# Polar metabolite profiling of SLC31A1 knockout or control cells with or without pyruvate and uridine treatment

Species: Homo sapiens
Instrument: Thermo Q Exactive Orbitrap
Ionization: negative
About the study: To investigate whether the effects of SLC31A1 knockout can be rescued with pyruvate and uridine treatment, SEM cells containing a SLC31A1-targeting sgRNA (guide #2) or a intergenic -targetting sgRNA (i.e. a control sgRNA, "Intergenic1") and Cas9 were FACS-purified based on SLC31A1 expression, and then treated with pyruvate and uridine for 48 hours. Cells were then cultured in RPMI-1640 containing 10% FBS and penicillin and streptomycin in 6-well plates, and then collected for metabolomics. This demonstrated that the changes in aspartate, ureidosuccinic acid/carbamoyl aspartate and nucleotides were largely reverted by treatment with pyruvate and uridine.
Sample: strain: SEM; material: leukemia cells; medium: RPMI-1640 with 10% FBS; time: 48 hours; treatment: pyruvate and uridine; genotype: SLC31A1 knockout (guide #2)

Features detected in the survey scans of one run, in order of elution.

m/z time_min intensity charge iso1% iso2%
365.055 11.43 7.3e4 - - -
467.085 11.45 1.1e5 - - -
88.991 11.46 4.3e5 - - -
215.056 11.46 2.5e5 - - -
321.008 11.46 2.0e5 1 28 35
154.003 11.46 1.9e5 - - -
88.992 11.46 1.6e5 - - -
305.063 11.46 1.0e5 - - -
144.946 11.46 9.8e4 - - -
651.077 11.46 9.7e4 - - -
531.032 11.46 9.1e4 1 49 -
112.012 11.46 8.4e4 - - -
277.018 11.48 1.0e5 - - -
292.068 11.48 8.9e4 - - -
88.985 11.48 4.2e5 - - -
408.047 11.48 2.3e5 - - -
186.965 11.48 1.5e5 - - -
201.040 11.48 1.1e5 - - -
204.999 11.51 1.5e6 1 8 -
273.006 11.51 2.7e5 - - -
364.052 11.51 2.2e5 - - -
88.966 11.51 2.1e5 - - -
221.939 11.51 1.9e5 - - -
88.992 11.51 1.8e5 - - -
235.010 11.51 1.7e5 - - -
155.035 11.51 1.4e5 - - -
149.954 11.51 8.7e4 - - -
154.985 11.51 8.0e4 - - -
278.015 11.51 7.7e4 - - -
409.043 11.53 8.9e5 - - -
110.970 11.53 2.6e5 - - -
200.965 11.53 1.6e5 - - -
588.076 11.53 1.6e5 1 27 -
166.975 11.53 1.2e5 - - -
363.057 11.53 9.5e4 - - -
168.012 11.53 8.8e4 - - -
411.079 11.53 8.4e4 - - -
203.020 11.56 9.2e5 1 9 -
335.062 11.56 3.9e5 - - -
210.972 11.56 2.5e5 - - -
288.950 11.56 1.9e5 - - -
197.914 11.56 1.4e5 - - -
410.047 11.56 1.2e5 - - -
471.100 11.56 1.2e5 1 16 -
115.076 11.56 9.3e4 - - -
538.085 11.56 8.2e4 - - -
231.015 11.58 2.4e5 - - -
611.150 11.58 1.5e5 1 30 -
265.020 11.59 3.0e5 - - -
154.003 11.59 2.1e5 - - -
393.048 11.59 1.0e5 - - -
611.111 11.59 9.3e4 - - -
276.073 11.59 8.3e4 - - -
380.544 11.59 7.7e4 - - -
363.093 11.61 1.6e5 1 23 -
96.960 11.61 1.3e6 - - -
617.156 11.61 1.7e5 1 28 20
231.051 11.61 1.0e5 - - -
452.082 11.61 1.0e5 - - -
357.047 11.61 9.8e4 - - -
345.047 11.61 8.2e4 - - -
142.015 11.64 3.4e5 - - -
197.976 11.64 2.3e5 - - -
272.041 11.64 2.0e5 - - -
365.073 11.64 1.3e5 - - -
187.025 11.64 1.3e5 - - -
140.035 11.64 9.9e4 - - -
146.046 11.64 9.0e4 - - -
439.054 11.66 5.3e5 1 12 -
186.005 11.66 7.3e5 - - -
313.004 11.66 6.1e5 - - -
425.095 11.66 3.7e5 - - -
312.008 11.66 1.7e5 - - -
306.998 11.66 1.1e5 - - -
170.010 11.66 1.1e5 - - -
143.035 11.66 9.5e4 - - -
247.057 11.66 7.8e4 - - -
177.040 11.66 7.5e4 - - -
217.035 11.69 4.9e5 - - -
293.052 11.69 3.7e5 - - -
308.978 11.69 3.2e5 1 10 -
123.009 11.69 2.7e5 - - -
365.036 11.69 2.6e5 - - -
304.982 11.69 1.4e5 - - -
216.909 11.69 1.4e5 - - -
211.002 11.69 1.4e5 - - -
118.942 11.69 1.1e5 - - -
261.073 11.69 1.0e5 - - -
171.103 11.69 1.0e5 - - -
98.956 11.69 9.6e4 - - -
139.004 11.69 8.6e4 - - -
328.980 11.69 7.5e4 - - -
124.017 11.71 6.5e5 - - -
513.091 11.71 4.6e5 1 20 -
257.981 11.71 3.9e5 - - -
347.026 11.71 1.9e5 - - -
438.058 11.71 1.4e5 - - -
511.074 11.71 1.4e5 - - -
390.982 11.71 1.1e5 - - -
459.078 11.71 1.1e5 - - -
194.928 11.71 9.7e4 - - -
320.063 11.71 9.6e4 - - -
352.041 11.71 9.5e4 - - -
122.991 11.74 8.8e5 - - -
87.009 11.74 5.5e5 - - -
125.024 11.74 4.2e5 - - -
362.085 11.74 2.1e5 - - -
199.170 11.74 1.3e5 - - -
153.946 11.74 1.2e5 - - -
115.040 11.74 7.9e4 - - -
351.038 11.76 6.1e5 - - -
391.033 11.76 2.9e5 - - -
350.042 11.76 1.9e5 - - -
78.959 11.76 1.3e5 - - -
237.025 11.76 1.2e5 - - -
215.978 11.76 1.1e5 - - -
539.984 11.76 1.1e5 - - -
150.002 11.76 1.1e5 - - -
444.022 11.76 9.8e4 - - -
215.020 11.76 8.4e4 - - -
129.039 11.76 7.8e4 - - -
152.035 11.76 7.2e4 - - -
108.004 11.79 1.2e6 - - -
504.931 11.79 2.2e5 1 18 20
214.985 11.79 2.0e5 - - -
233.030 11.79 1.8e5 - - -
362.051 11.79 1.8e5 - - -
512.095 11.79 1.3e5 - - -
300.036 11.79 1.0e5 - - -
390.036 11.79 9.1e4 - - -
318.047 11.81 2.2e5 - - -
197.976 11.82 8.3e5 - - -
482.961 11.82 5.9e5 1 11 3
443.021 11.82 3.5e5 - - -
251.962 11.82 1.5e5 2 42 -
114.056 11.82 8.7e4 - - -
87.009 11.84 6.7e5 - - -
244.046 11.84 4.7e5 1 14 -
154.050 11.84 2.5e5 - - -
139.994 11.84 2.4e5 - - -
112.012 11.84 1.9e5 - - -
351.057 11.84 1.7e5 1 9 -
164.018 11.84 1.5e5 - - -
170.995 11.84 1.2e5 - - -
290.968 11.84 1.1e5 - - -
463.987 11.84 1.1e5 - - -
467.068 11.84 9.0e4 - - -
135.986 11.87 7.4e5 - - -
107.991 11.87 3.6e5 - - -
138.986 11.87 3.5e5 - - -
153.946 11.87 3.4e5 - - -
168.984 11.87 3.0e5 - - -
98.490 11.87 2.2e5 - - -
167.989 11.87 1.3e5 - - -
171.139 11.87 1.3e5 - - -
229.959 11.87 1.1e5 - - -
302.984 11.87 9.9e4 - - -
123.986 11.87 8.9e4 - - -
627.109 11.87 8.8e4 - - -
553.104 11.87 8.8e4 - - -
305.063 11.87 7.7e4 - - -
413.094 11.87 7.2e4 - - -
249.025 11.87 7.2e4 - - -
136.994 11.89 1.3e6 1 7 -
151.994 11.89 1.0e6 - - -
212.989 11.89 4.8e5 - - -
96.004 11.89 2.4e5 - - -
219.969 11.89 2.2e5 - - -
294.994 11.89 2.1e5 - - -
161.036 11.89 1.6e5 - - -
199.008 11.89 1.4e5 - - -
419.084 11.89 1.0e5 - - -
107.995 11.89 8.6e4 - - -
120.999 11.89 8.4e4 - - -
230.986 11.89 7.1e4 - - -
197.996 11.92 1.4e6 - - -
197.994 11.92 1.2e6 - - -
207.015 11.92 1.1e6 - - -
110.991 11.92 7.4e5 - - -
125.007 11.92 6.2e5 - - -
154.004 11.92 5.9e5 - - -
154.002 11.92 5.7e5 - - -
198.016 11.92 2.4e5 - - -
449.075 11.92 2.3e5 - - -
126.989 11.92 1.6e5 - - -
109.007 11.92 1.4e5 - - -
115.076 11.92 9.6e4 - - -
72.993 11.92 8.8e4 - - -
243.015 11.92 8.3e4 - - -
503.981 11.92 7.9e4 - - -
293.997 11.92 7.8e4 - - -
377.036 11.92 7.1e4 - - -
421.063 11.94 3.9e5 1 28 -
309.965 11.94 1.1e5 - - -
333.047 11.94 1.4e6 - - -
197.973 11.94 4.6e5 - - -
338.989 11.94 4.5e5 - - -
198.059 11.94 4.3e5 - - -
212.002 11.94 4.0e5 - - -
197.909 11.94 3.5e5 - - -
154.047 11.94 3.0e5 - - -
112.988 11.94 2.7e5 - - -
265.020 11.94 2.1e5 - - -
185.987 11.94 2.1e5 - - -
236.998 11.94 1.6e5 - - -
110.000 11.94 1.4e5 - - -
114.020 11.94 1.3e5 - - -
230.999 11.94 1.1e5 - - -
458.903 11.94 9.3e4 - - -
319.049 11.94 8.9e4 - - -
165.067 11.94 8.6e4 - - -
84.009 11.94 7.5e4 - - -
454.092 11.96 1.2e5 - - -
247.010 11.97 4.4e5 - - -
359.026 11.97 4.2e5 - - -
321.047 11.97 3.3e5 - - -
197.956 11.97 1.9e5 - - -
185.009 11.97 1.7e5 - - -
131.035 11.97 1.4e5 - - -
210.972 11.97 1.2e5 - - -
201.040 11.97 1.1e5 - - -
203.020 11.97 1.1e5 - - -
99.020 11.97 7.8e4 - - -
153.946 11.99 2.0e5 - - -
119.035 11.99 1.8e5 - - -
583.117 11.99 1.2e5 - - -
453.089 12.02 7.0e5 - - -
362.042 12.02 6.0e5 - - -
265.020 12.02 2.0e5 - - -
604.071 12.02 1.6e5 - - -
177.029 12.02 1.5e5 - - -
516.966 12.02 1.0e5 - - -
171.988 12.02 9.8e4 - - -
123.995 12.02 9.4e4 - - -
360.030 12.02 8.9e4 - - -
491.105 12.02 8.7e4 - - -
237.092 12.02 7.6e4 - - -
357.047 12.04 8.4e4 - - -
257.981 12.04 7.5e4 - - -
469.084 12.04 2.2e5 1 24 -
337.059 12.04 1.2e5 - - -
205.035 12.04 1.2e5 - - -
182.994 12.04 1.0e5 - - -
495.080 12.04 9.6e4 - - -
145.051 12.04 9.1e4 - - -
174.041 12.04 8.6e4 - - -
372.971 12.04 7.5e4 - - -
249.025 12.04 7.4e4 - - -
481.977 12.07 1.8e5 - - -
189.021 12.07 1.3e5 - - -
154.006 12.07 1.2e5 - - -
140.035 12.07 9.4e4 - - -
647.087 12.07 8.9e4 - - -
375.058 12.07 8.3e4 - - -
154.004 12.10 2.9e5 - - -
263.041 12.10 1.7e5 - - -
78.959 12.10 9.6e4 - - -
251.470 12.10 9.6e4 - - -
87.009 12.12 5.4e5 - - -
129.039 12.12 8.6e4 - - -
168.013 12.12 8.5e4 - - -
148.033 12.12 8.5e4 - - -
485.022 12.12 7.7e4 1 36 -
338.045 12.14 2.3e5 1 28 -
111.009 12.15 1.5e6 - - -
85.029 12.15 3.4e5 - - -
153.991 12.15 2.4e5 - - -
379.053 12.15 8.8e4 - - -
363.057 12.15 8.1e4 - - -
152.035 12.15 7.8e4 - - -
286.068 12.17 9.1e4 - - -
535.094 12.17 7.6e4 - - -
461.057 12.17 8.9e5 1 18 -
237.025 12.17 1.9e5 - - -
118.030 12.17 1.4e5 - - -
247.046 12.17 1.3e5 - - -
497.079 12.17 9.2e4 - - -
449.094 12.17 8.8e4 - - -
171.030 12.17 7.7e4 - - -
421.043 12.19 2.7e5 - - -
559.098 12.19 1.2e5 1 22 -
173.009 12.20 1.3e6 1 6 -
259.046 12.20 4.9e5 - - -
304.079 12.20 2.6e5 1 17 -
197.979 12.20 2.1e5 - - -
171.139 12.20 1.1e5 - - -
150.002 12.20 8.8e4 - - -
385.063 12.20 8.1e4 - - -
113.036 12.20 7.7e4 - - -
181.992 12.20 7.2e4 - - -
339.058 12.22 8.1e5 1 12 -
257.030 12.22 3.3e5 1 18 3
291.036 12.22 2.6e5 - - -
267.072 12.22 2.5e5 1 7 -
71.014 12.22 2.0e5 - - -
287.041 12.22 2.0e5 - - -
153.991 12.22 1.7e5 - - -
198.061 12.22 1.0e5 - - -
249.062 12.22 9.7e4 - - -
130.999 12.22 9.6e4 - - -
154.048 12.22 9.2e4 - - -
193.035 12.22 9.1e4 - - -
420.047 12.22 8.2e4 - - -
219.051 12.22 8.2e4 - - -
439.074 12.22 7.5e4 - - -
345.047 12.22 7.3e4 - - -
251.041 12.25 9.0e4 - - -
307.031 12.27 4.0e5 1 12 -
154.004 12.27 1.5e5 - - -
431.047 12.30 2.0e5 - - -
185.112 12.30 1.1e5 - - -
377.053 12.30 7.6e4 - - -
112.004 12.30 7.2e4 - - -
229.977 12.33 3.6e5 - - -
383.047 12.33 2.6e5 - - -
141.019 12.33 2.1e5 - - -
449.057 12.33 1.9e5 1 22 -
533.078 12.33 1.2e5 - - -
599.112 12.33 8.0e4 1 38 -
229.036 12.33 7.3e4 - - -
378.049 12.35 2.5e5 - - -
154.996 12.35 8.1e4 - - -
356.026 12.35 7.7e4 - - -
507.100 12.35 7.5e4 1 51 -
422.088 12.37 8.4e4 - - -
153.991 12.38 1.3e5 - - -
249.025 12.40 1.8e5 1 6 -
405.068 12.42 1.6e5 - - -
312.036 12.43 3.1e5 - - -
403.052 12.43 1.2e5 - - -
565.105 12.43 1.1e5 - - -
341.016 12.43 7.7e4 - - -
315.995 12.43 7.6e4 - - -
371.026 12.45 1.7e5 1 17 -
216.015 12.48 1.4e6 - - -
153.991 12.48 1.2e5 - - -
317.052 12.48 9.6e4 - - -
427.054 12.51 5.5e5 1 14 -
87.009 12.51 5.2e5 - - -
172.025 12.51 4.9e5 - - -
261.025 12.51 4.6e5 1 9 -
235.046 12.51 8.0e4 - - -
117.986 12.53 1.8e5 - - -
217.019 12.53 1.3e5 - - -
426.058 12.53 1.2e5 - - -
146.018 12.53 1.1e5 - - -
189.041 12.53 9.9e4 - - -
391.053 12.56 1.3e5 - - -
361.042 12.58 5.7e5 - - -
451.073 12.58 2.8e5 - - -
353.037 12.60 2.9e5 - - -
387.057 12.61 2.0e5 - - -
381.032 12.61 1.6e5 1 15 -
515.089 12.63 2.7e5 1 24 -
309.047 12.63 1.4e5 1 15 -
477.068 12.63 7.4e4 - - -
579.028 12.66 1.9e5 1 15 -
231.051 12.68 1.3e5 - - -
303.036 12.69 2.9e5 - - -
241.036 12.69 7.4e4 - - -
369.009 12.71 1.1e5 1 20 -
285.025 12.73 1.3e5 - - -
187.966 12.74 5.1e5 - - -
231.015 12.76 6.1e5 - - -
143.976 12.76 1.9e5 - - -
345.059 12.76 1.0e5 - - -
397.043 12.76 1.0e5 - - -
240.871 12.76 8.0e4 - - -
112.999 12.76 7.2e4 - - -
245.030 12.78 2.9e5 - - -
159.030 12.79 6.1e5 - - -
581.101 12.79 8.8e4 - - -
408.047 12.79 7.5e4 - - -
169.014 12.81 6.0e5 - - -
187.025 12.81 2.7e5 - - -
162.894 12.81 9.3e4 - - -
139.004 12.84 1.1e5 - - -
493.063 12.84 8.9e4 - - -
112.988 12.87 3.6e5 - - -
99.009 12.89 6.9e5 - - -
157.014 12.89 2.5e5 - - -
219.015 12.89 2.4e5 - - -
73.029 12.89 1.5e5 - - -
537.106 12.89 1.1e5 - - -
124.988 12.89 8.5e4 - - -
128.035 12.92 1.3e6 - - -
116.983 12.92 1.0e6 - - -
87.009 12.92 4.4e5 - - -
379.033 12.92 2.4e5 - - -
349.042 12.92 2.3e5 1 13 -
391.032 12.92 1.3e5 - - -
379.016 12.92 1.1e5 - - -
297.047 12.92 9.1e4 - - -
154.003 12.92 8.1e4 - - -
210.986 12.94 1.3e5 - - -
424.055 12.94 7.8e4 - - -
153.990 12.94 7.4e4 - - -
317.016 12.99 7.7e4 - - -
339.046 13.04 8.3e4 - - -
307.031 13.05 4.4e5 1 13 -
